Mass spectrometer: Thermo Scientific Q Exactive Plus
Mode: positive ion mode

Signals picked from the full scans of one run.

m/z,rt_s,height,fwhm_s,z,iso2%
188.0918,76,2.8e6,3,-,-
148.0969,76,2.5e6,3,-,-
244.0818,76,2.4e6,4,-,-
84.0445,76,2.3e6,6,-,-
256.1292,76,2.2e6,2,-,-
174.0762,76,2.1e6,3,-,-
219.1340,76,2.0e6,3,-,-
157.0609,76,2.0e6,2,-,-
134.0448,76,2.0e6,3,-,-
84.0809,76,1.9e6,6,-,-
244.1294,76,1.9e6,2,-,-
158.0449,76,1.9e6,3,-,-
135.0276,76,1.9e6,2,-,-
259.1289,76,1.8e6,2,-,-
296.0989,76,1.8e6,2,-,-
286.0969,76,1.7e6,2,-,-
353.1377,76,1.7e6,2,-,-
248.1130,76,1.7e6,3,-,-
275.1237,76,1.6e6,2,-,-
172.0969,76,1.6e6,3,-,-
290.1347,76,1.5e6,2,-,-
246.1086,76,1.5e6,3,1,-
269.1608,76,1.4e6,2,-,-
140.0342,76,1.3e6,2,-,-
219.0977,76,1.3e6,3,-,-
218.1025,76,1.3e6,3,-,-
233.1133,76,1.2e6,2,-,-
206.1024,76,1.2e6,3,-,-
320.1451,76,1.2e6,2,-,-
120.0113,76,1.2e6,2,-,-
114.0549,76,1.2e6,4,-,-
277.1395,76,1.1e6,2,-,-
177.0870,76,1.1e6,2,-,-
312.1112,76,1.1e6,2,-,-
254.0773,76,1.1e6,2,-,-
97.0284,76,1.1e6,3,-,-
155.0815,76,1.1e6,5,-,-
128.0706,76,1.1e6,4,-,-
294.1183,76,1.1e6,3,-,-
215.1029,76,1.0e6,3,-,-
240.0869,76,9.9e5,2,-,-
158.0925,76,9.8e5,3,-,-
262.1287,76,9.8e5,2,-,-
258.1086,76,9.5e5,2,-,-
205.0822,76,9.3e5,3,-,-
288.1190,76,9.2e5,2,-,-
292.1025,76,9.1e5,3,-,-
213.1233,76,9.0e5,7,-,-
286.1398,76,9.0e5,2,-,-
190.1074,76,8.9e5,3,-,-
403.1348,76,8.9e5,2,-,-
208.0640,76,8.6e5,2,-,-
276.1079,76,8.6e5,2,-,-
158.0813,76,8.5e5,3,-,-
231.1341,76,8.4e5,2,-,-
256.0816,76,8.2e5,3,-,-
418.1919,76,8.1e5,2,-,-
226.0713,76,8.0e5,2,-,-
246.1451,76,7.8e5,4,-,-
151.0580,76,7.8e5,2,-,-
120.0656,76,7.7e5,3,-,-
163.0580,76,7.7e5,3,-,-
164.0740,76,7.7e5,2,-,-
201.0869,76,7.6e5,3,-,-
304.1500,76,7.5e5,2,-,-
292.0850,76,7.5e5,3,-,-
107.0702,76,7.4e5,3,-,-
103.0389,76,7.4e5,4,-,-
321.1658,76,7.3e5,2,-,-
189.0870,76,7.2e5,2,-,-
289.1393,76,7.1e5,2,-,-
129.0546,76,6.8e5,3,-,-
192.0324,76,6.7e5,3,-,-
216.0981,76,6.7e5,3,-,-
95.0604,76,6.5e5,3,-,-
233.9821,76,6.4e5,4,-,-
228.0980,76,6.4e5,2,-,-
302.1345,76,6.3e5,2,-,-
177.0759,76,6.3e5,2,-,-
188.0554,76,6.2e5,2,-,-
255.1341,76,6.2e5,2,-,-
351.1758,76,6.2e5,2,-,-
89.0598,76,6.2e5,16,-,-
195.1130,76,6.0e5,2,-,-
174.1126,76,6.0e5,2,-,-
422.1770,76,6.0e5,2,-,-
88.0393,76,5.9e5,3,-,-
112.0393,76,5.8e5,3,-,-
282.1009,76,5.8e5,2,-,-
175.1078,76,5.7e5,3,-,-
238.0931,76,5.6e5,3,-,-
218.1138,76,5.6e5,3,-,-
192.0866,76,5.6e5,3,-,-
305.1345,76,5.5e5,2,-,-
235.1193,76,5.5e5,2,-,-
226.1185,76,5.4e5,2,-,-
206.0660,76,5.4e5,3,-,-
342.1395,76,5.3e5,3,-,-
246.1811,76,5.3e5,3,-,-
131.0704,76,5.3e5,342,-,-
